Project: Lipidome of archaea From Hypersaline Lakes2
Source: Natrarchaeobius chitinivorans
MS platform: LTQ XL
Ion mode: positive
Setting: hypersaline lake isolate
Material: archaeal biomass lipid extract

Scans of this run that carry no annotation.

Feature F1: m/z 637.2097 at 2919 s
<pre>
m/z 133.1219 y 11
m/z 177.0740 y 12
m/z 221.2673 y 20
m/z 229.7498 y 9
m/z 251.8614 y 9
m/z 265.3315 y 7
m/z 273.7174 y 19
m/z 295.8452 y 10
m/z 309.2293 y 13
m/z 319.8069 y 20
m/z 341.8403 y 19
m/z 363.6887 y 21
m/z 385.8955 y 18
m/z 481.4482 y 12
m/z 516.4807 y 20
m/z 525.0014 y 100
m/z 593.3354 y 39
m/z 615.3212 y 19
</pre>

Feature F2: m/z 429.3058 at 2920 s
<pre>
m/z 217.1757 y 2
m/z 235.0867 y 100
m/z 269.2005 y 5
m/z 287.2979 y 2
m/z 336.3707 y 7
m/z 338.4188 y 5
m/z 366.4436 y 5
m/z 381.3168 y 3
m/z 382.2854 y 14
m/z 383.2155 y 6
m/z 384.2830 y 39
m/z 385.3873 y 10
m/z 409.2495 y 4
m/z 410.6693 y 5
m/z 411.3202 y 6
m/z 412.1815 y 14
m/z 413.3088 y 2
</pre>

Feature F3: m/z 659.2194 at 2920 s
<pre>
m/z 221.1601 y 4
m/z 229.8974 y 4
m/z 295.7077 y 5
m/z 339.3223 y 4
m/z 355.1063 y 3
m/z 376.9218 y 5
m/z 398.7588 y 3
m/z 516.2783 y 3
m/z 525.1028 y 25
m/z 526.0950 y 4
m/z 606.2397 y 5
m/z 628.6946 y 4
m/z 640.6508 y 4
m/z 641.6512 y 6
m/z 647.9542 y 2
m/z 648.8548 y 7
m/z 650.2228 y 100
m/z 651.2683 y 10
</pre>

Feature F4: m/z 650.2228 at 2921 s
<pre>
m/z 177.1596 y 15
m/z 221.1082 y 14
m/z 229.7526 y 13
m/z 251.8096 y 20
m/z 273.8574 y 12
m/z 295.7531 y 9
m/z 309.2426 y 16
m/z 317.6554 y 9
m/z 353.2414 y 13
m/z 354.8375 y 12
m/z 376.7023 y 9
m/z 398.6856 y 7
m/z 399.2927 y 9
m/z 419.8996 y 7
m/z 525.1512 y 100
m/z 526.0883 y 7
m/z 606.3850 y 8
m/z 628.2751 y 9
</pre>

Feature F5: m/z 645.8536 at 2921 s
<pre>
m/z 221.2141 y 6
m/z 229.8068 y 4
m/z 273.8689 y 7
m/z 295.8193 y 5
m/z 342.0072 y 10
m/z 357.3010 y 6
m/z 363.7591 y 8
m/z 385.7025 y 6
m/z 407.9600 y 6
m/z 525.0575 y 41
m/z 526.1072 y 8
m/z 593.2719 y 12
m/z 615.0200 y 5
m/z 615.7441 y 5
m/z 627.4615 y 8
m/z 628.5610 y 6
m/z 637.0180 y 100
m/z 637.6613 y 45
</pre>

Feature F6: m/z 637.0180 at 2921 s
<pre>
m/z 133.1700 y 14
m/z 221.1930 y 27
m/z 273.8604 y 19
m/z 295.7189 y 9
m/z 313.2886 y 9
m/z 317.7133 y 10
m/z 319.9364 y 29
m/z 341.9548 y 30
m/z 357.3695 y 14
m/z 363.9595 y 27
m/z 385.8819 y 10
m/z 407.8062 y 8
m/z 516.4402 y 14
m/z 525.0240 y 100
m/z 571.1982 y 8
m/z 592.9794 y 25
m/z 593.7690 y 13
m/z 614.9140 y 14
</pre>

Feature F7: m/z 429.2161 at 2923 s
<pre>
m/z 129.0651 y 2
m/z 217.1831 y 3
m/z 235.1771 y 100
m/z 236.2209 y 3
m/z 269.2318 y 4
m/z 366.2853 y 5
m/z 382.3532 y 16
m/z 383.4233 y 5
m/z 384.2979 y 36
m/z 385.3304 y 10
m/z 409.2027 y 3
m/z 410.1477 y 3
m/z 411.2683 y 12
m/z 412.2379 y 15
m/z 413.2209 y 3
</pre>

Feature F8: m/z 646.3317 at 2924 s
<pre>
m/z 221.1330 y 3
m/z 229.8474 y 3
m/z 251.7269 y 4
m/z 265.2866 y 3
m/z 273.7816 y 4
m/z 295.7760 y 3
m/z 342.0262 y 4
m/z 357.3010 y 3
m/z 363.8031 y 4
m/z 385.9934 y 4
m/z 407.9158 y 3
m/z 525.0919 y 21
m/z 526.1035 y 4
m/z 593.1586 y 5
m/z 615.7468 y 4
m/z 627.2466 y 4
m/z 637.1916 y 100
m/z 638.1736 y 14
</pre>

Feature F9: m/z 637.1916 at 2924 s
<pre>
m/z 133.1406 y 13
m/z 177.2234 y 15
m/z 265.1471 y 11
m/z 295.8060 y 14
m/z 309.3604 y 13
m/z 313.3040 y 15
m/z 319.6990 y 20
m/z 341.8767 y 27
m/z 353.3187 y 9
m/z 357.2991 y 19
m/z 363.8662 y 19
m/z 427.8654 y 10
m/z 480.7414 y 8
m/z 516.3708 y 15
m/z 524.7808 y 100
m/z 525.5716 y 20
m/z 593.2061 y 18
m/z 615.2688 y 27
</pre>

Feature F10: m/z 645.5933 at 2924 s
<pre>
m/z 177.1837 y 8
m/z 221.2693 y 8
m/z 229.7765 y 9
m/z 251.8620 y 8
m/z 295.9064 y 10
m/z 313.3668 y 7
m/z 341.8120 y 9
m/z 357.2177 y 9
m/z 363.9493 y 16
m/z 385.7361 y 10
m/z 525.1019 y 51
m/z 526.0056 y 7
m/z 593.2144 y 9
m/z 615.1198 y 7
m/z 627.3926 y 7
m/z 628.7386 y 11
m/z 636.9656 y 100
m/z 637.7112 y 42
</pre>

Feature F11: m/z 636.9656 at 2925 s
<pre>
m/z 199.2306 y 11
m/z 251.7421 y 18
m/z 265.3208 y 15
m/z 273.8565 y 15
m/z 295.7309 y 18
m/z 319.8697 y 17
m/z 341.9543 y 29
m/z 357.3881 y 20
m/z 363.7438 y 30
m/z 385.7402 y 24
m/z 516.3959 y 18
m/z 525.0015 y 100
m/z 526.0368 y 12
m/z 562.0541 y 13
m/z 571.2106 y 11
m/z 593.0247 y 20
m/z 593.6259 y 13
m/z 615.0408 y 28
</pre>

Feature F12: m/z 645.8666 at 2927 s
<pre>
m/z 177.0987 y 4
m/z 221.2823 y 5
m/z 251.8170 y 5
m/z 273.9010 y 7
m/z 295.7025 y 6
m/z 313.3885 y 4
m/z 341.8222 y 7
m/z 357.2534 y 4
m/z 363.9739 y 8
m/z 385.9557 y 6
m/z 407.8036 y 5
m/z 524.8141 y 18
m/z 525.5872 y 15
m/z 593.1866 y 8
m/z 615.1298 y 5
m/z 627.2127 y 4
m/z 637.1487 y 100
m/z 638.1973 y 10
</pre>

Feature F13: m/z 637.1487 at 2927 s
<pre>
m/z 199.2300 y 6
m/z 221.2446 y 18
m/z 229.7408 y 21
m/z 251.7152 y 20
m/z 265.3100 y 12
m/z 319.7114 y 9
m/z 342.0677 y 30
m/z 357.3988 y 12
m/z 363.9080 y 23
m/z 385.6959 y 13
m/z 408.1308 y 6
m/z 419.4774 y 6
m/z 480.3354 y 6
m/z 494.2940 y 7
m/z 516.6163 y 6
m/z 525.0051 y 100
m/z 593.0999 y 18
m/z 615.2868 y 15
</pre>

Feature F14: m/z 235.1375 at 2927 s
<pre>
m/z 167.5204 y 5
m/z 177.1481 y 14
m/z 199.1031 y 12
m/z 217.1421 y 100
</pre>

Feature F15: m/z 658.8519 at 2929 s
<pre>
m/z 221.2745 y 7
m/z 251.8468 y 11
m/z 295.3641 y 6
m/z 355.1776 y 8
m/z 376.8186 y 7
m/z 383.3842 y 5
m/z 398.9361 y 5
m/z 524.8512 y 27
m/z 525.6295 y 16
m/z 605.8085 y 6
m/z 628.3064 y 8
m/z 642.4755 y 5
m/z 647.7857 y 7
m/z 648.4854 y 8
m/z 649.3341 y 13
m/z 650.1775 y 100
m/z 651.1423 y 15
m/z 656.6323 y 5
</pre>

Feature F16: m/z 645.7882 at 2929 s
<pre>
m/z 177.2254 y 6
m/z 221.1582 y 7
m/z 251.8077 y 7
m/z 265.1705 y 6
m/z 273.9395 y 9
m/z 313.3224 y 6
m/z 357.3347 y 6
m/z 363.9702 y 14
m/z 385.9953 y 10
m/z 407.9385 y 8
m/z 524.8981 y 27
m/z 525.5768 y 20
m/z 593.6994 y 7
m/z 615.2139 y 11
m/z 627.1110 y 8
m/z 628.3040 y 9
m/z 637.0230 y 100
m/z 637.6791 y 52
</pre>

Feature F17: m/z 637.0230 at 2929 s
<pre>
m/z 177.2134 y 17
m/z 207.8383 y 12
m/z 221.2108 y 13
m/z 229.9032 y 21
m/z 251.7179 y 33
m/z 265.2209 y 18
m/z 273.6996 y 15
m/z 317.6681 y 16
m/z 319.8925 y 13
m/z 341.6932 y 25
m/z 363.9046 y 16
m/z 385.7654 y 14
m/z 495.6047 y 11
m/z 516.3705 y 20
m/z 524.8435 y 100
m/z 525.5623 y 19
m/z 593.0497 y 25
m/z 615.2596 y 20
</pre>

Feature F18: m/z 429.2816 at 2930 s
<pre>
m/z 217.2251 y 3
m/z 235.0674 y 100
m/z 236.1917 y 2
m/z 269.2824 y 4
m/z 366.2635 y 5
m/z 381.2671 y 4
m/z 382.3001 y 17
m/z 384.3437 y 33
m/z 385.3474 y 9
m/z 409.2850 y 4
m/z 410.1995 y 2
m/z 411.3697 y 14
m/z 412.2600 y 11
m/z 427.2366 y 2
</pre>

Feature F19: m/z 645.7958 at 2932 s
<pre>
m/z 229.8326 y 6
m/z 251.8492 y 8
m/z 273.7050 y 8
m/z 295.7585 y 8
m/z 313.3883 y 7
m/z 341.7608 y 10
m/z 357.2427 y 7
m/z 363.9831 y 15
m/z 385.6935 y 9
m/z 408.0099 y 7
m/z 524.8854 y 29
m/z 525.5483 y 22
m/z 593.2396 y 12
m/z 615.0861 y 9
m/z 627.4346 y 10
m/z 628.4412 y 7
m/z 637.0125 y 100
m/z 637.6686 y 52
</pre>

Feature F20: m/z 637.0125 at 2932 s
<pre>
m/z 177.1853 y 13
m/z 199.1873 y 11
m/z 221.2332 y 9
m/z 229.8599 y 11
m/z 243.2359 y 8
m/z 251.8047 y 13
m/z 309.3445 y 8
m/z 313.3628 y 11
m/z 319.8061 y 10
m/z 341.8298 y 19
m/z 357.2328 y 12
m/z 363.9406 y 19
m/z 385.7866 y 17
m/z 407.8797 y 10
m/z 516.3780 y 12
m/z 524.9944 y 100
m/z 593.0791 y 19
m/z 615.1839 y 29
</pre>

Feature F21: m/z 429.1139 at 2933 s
<pre>
m/z 217.1457 y 3
m/z 235.0639 y 100
m/z 269.1514 y 5
m/z 287.2411 y 2
m/z 336.3412 y 9
m/z 366.3335 y 8
m/z 381.3405 y 4
m/z 382.2959 y 16
m/z 384.3506 y 27
m/z 385.3802 y 9
m/z 409.2611 y 5
m/z 410.4298 y 4
m/z 411.2553 y 10
m/z 412.1220 y 16
m/z 421.7299 y 3
</pre>

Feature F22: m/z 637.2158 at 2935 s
<pre>
m/z 177.1835 y 11
m/z 221.1563 y 14
m/z 229.8702 y 22
m/z 243.2372 y 9
m/z 251.7899 y 20
m/z 265.2974 y 8
m/z 273.7184 y 19
m/z 319.7083 y 12
m/z 341.9147 y 32
m/z 357.3223 y 13
m/z 363.9347 y 23
m/z 385.7006 y 12
m/z 407.9729 y 8
m/z 516.3314 y 20
m/z 524.9709 y 100
m/z 571.0358 y 10
m/z 592.9577 y 16
m/z 614.8882 y 15
</pre>

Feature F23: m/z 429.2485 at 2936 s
<pre>
m/z 216.9953 y 2
m/z 235.1245 y 100
m/z 236.2227 y 3
m/z 269.1151 y 5
m/z 287.3214 y 2
m/z 336.2749 y 8
m/z 337.4108 y 2
m/z 366.3535 y 3
m/z 368.3490 y 3
m/z 381.2517 y 2
m/z 382.2975 y 18
m/z 384.2740 y 32
m/z 385.4006 y 7
m/z 409.0910 y 3
m/z 410.2056 y 3
m/z 411.3778 y 13
m/z 412.2342 y 14
</pre>

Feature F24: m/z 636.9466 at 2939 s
<pre>
m/z 133.0373 y 6
m/z 207.8202 y 23
m/z 221.1794 y 21
m/z 265.2617 y 13
m/z 273.8175 y 20
m/z 295.6873 y 8
m/z 309.2119 y 9
m/z 317.8072 y 12
m/z 319.8975 y 12
m/z 341.7569 y 23
m/z 357.1080 y 16
m/z 363.7713 y 20
m/z 385.8259 y 18
m/z 473.8851 y 5
m/z 516.2242 y 10
m/z 525.0596 y 100
m/z 593.1599 y 13
m/z 615.1766 y 14
</pre>

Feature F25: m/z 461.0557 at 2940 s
<pre>
m/z 235.0500 y 17
m/z 249.0690 y 100
m/z 443.2735 y 3
m/z 445.3438 y 10
</pre>

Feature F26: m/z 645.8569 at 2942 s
<pre>
m/z 177.0973 y 5
m/z 221.2322 y 6
m/z 229.8318 y 5
m/z 251.7932 y 7
m/z 273.7909 y 5
m/z 341.9118 y 8
m/z 357.3891 y 6
m/z 363.9124 y 8
m/z 385.7610 y 8
m/z 406.2762 y 7
m/z 525.1271 y 44
m/z 526.0466 y 6
m/z 593.2601 y 9
m/z 615.2615 y 10
m/z 627.3608 y 11
m/z 628.4504 y 6
m/z 636.9807 y 100
m/z 637.6890 y 45
</pre>

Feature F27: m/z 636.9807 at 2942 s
<pre>
m/z 221.2325 y 26
m/z 229.8190 y 19
m/z 251.9355 y 26
m/z 265.0822 y 10
m/z 295.7773 y 9
m/z 297.8621 y 10
m/z 309.3170 y 10
m/z 317.6616 y 12
m/z 319.7824 y 15
m/z 341.7844 y 40
m/z 357.1249 y 20
m/z 363.8033 y 34
m/z 385.8970 y 17
m/z 516.4660 y 9
m/z 524.8145 y 100
m/z 525.6002 y 41
m/z 593.0934 y 50
m/z 615.1642 y 15
</pre>

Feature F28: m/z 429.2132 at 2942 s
<pre>
m/z 217.0444 y 2
m/z 235.1216 y 100
m/z 269.2636 y 4
m/z 287.3050 y 3
m/z 366.4344 y 5
m/z 381.3175 y 4
m/z 382.3272 y 17
m/z 383.2235 y 4
m/z 384.2736 y 30
m/z 385.3531 y 7
m/z 409.1834 y 4
m/z 411.3544 y 11
m/z 412.1978 y 14
m/z 413.2899 y 2
m/z 429.2127 y 2
</pre>

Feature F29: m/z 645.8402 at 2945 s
<pre>
m/z 221.1689 y 6
m/z 229.7466 y 7
m/z 251.8858 y 6
m/z 295.7650 y 6
m/z 313.2258 y 7
m/z 341.9628 y 7
m/z 357.2893 y 6
m/z 363.9261 y 11
m/z 385.9072 y 9
m/z 525.0931 y 38
m/z 526.0781 y 8
m/z 593.2085 y 12
m/z 615.2783 y 11
m/z 627.4133 y 18
m/z 628.5339 y 6
m/z 635.9818 y 9
m/z 636.9770 y 100
m/z 637.7601 y 45
</pre>

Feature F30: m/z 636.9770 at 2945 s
<pre>
m/z 221.1859 y 23
m/z 251.8278 y 17
m/z 295.8979 y 8
m/z 309.2400 y 9
m/z 317.7081 y 8
m/z 339.8490 y 14
m/z 341.7894 y 16
m/z 342.4125 y 12
m/z 357.3686 y 16
m/z 363.8320 y 19
m/z 385.9223 y 20
m/z 481.0671 y 13
m/z 516.3483 y 9
m/z 525.1003 y 100
m/z 575.9415 y 10
m/z 592.8907 y 25
m/z 593.6551 y 12
m/z 615.3709 y 17
</pre>
